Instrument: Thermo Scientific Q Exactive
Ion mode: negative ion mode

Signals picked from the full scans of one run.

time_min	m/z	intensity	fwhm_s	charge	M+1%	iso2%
5.16	227.129	2.8e4	46	-	-	-
5.16	175.097	2.3e4	34	-	-	-
5.16	365.182	2.3e4	13	-	-	-
5.16	161.885	2.2e4	6	-	-	-
5.16	329.161	1.9e4	7	-	-	-
5.17	165.019	7.9e4	9	-	-	-
5.17	139.051	1.9e4	9	-	-	-
5.17	182.010	1.9e4	35	-	-	-
5.18	277.129	1.0e5	46	-	-	-
5.18	85.974	4.7e4	30	-	-	-
5.18	229.108	4.3e4	32	-	-	-
5.18	159.869	4.1e4	98	-	-	-
5.18	349.187	3.3e4	21	-	-	-
5.18	179.056	2.4e4	10	-	-	-
5.18	391.197	2.3e4	20	-	-	-
5.18	199.061	2.1e4	40	-	-	-
5.18	203.032	2.0e4	4	-	-	-
5.19	105.955	7.6e4	4	-	-	-
5.19	217.108	6.9e4	19	-	-	-
5.19	335.171	3.5e4	38	-	-	-
5.19	376.907	3.0e4	26	-	-	-
5.19	183.898	3.0e4	80	-	-	-
5.19	434.948	2.8e4	97	-	-	-
5.19	235.119	2.7e4	73	-	-	-
5.19	163.076	2.0e4	50	-	-	-
5.19	115.007	1.7e4	5	-	-	-
5.20	184.919	7.0e4	25	-	-	-
5.20	291.145	6.8e4	30	-	-	-
5.20	271.119	3.0e4	22	-	-	-
5.20	123.036	2.4e4	5	-	-	-
5.20	239.129	2.4e4	41	-	-	-
5.20	405.213	2.3e4	27	-	-	-
5.20	154.087	2.0e4	17	-	-	-
5.20	159.030	1.8e4	5	-	-	-
5.20	219.124	1.8e4	10	-	-	-
5.20	186.113	1.5e4	4	-	-	-
5.21	83.049	6.3e4	27	-	-	-
5.21	87.003	3.0e4	57	-	-	-
5.21	163.908	2.9e4	53	-	-	-
5.22	140.962	1.2e5	4	-	-	-
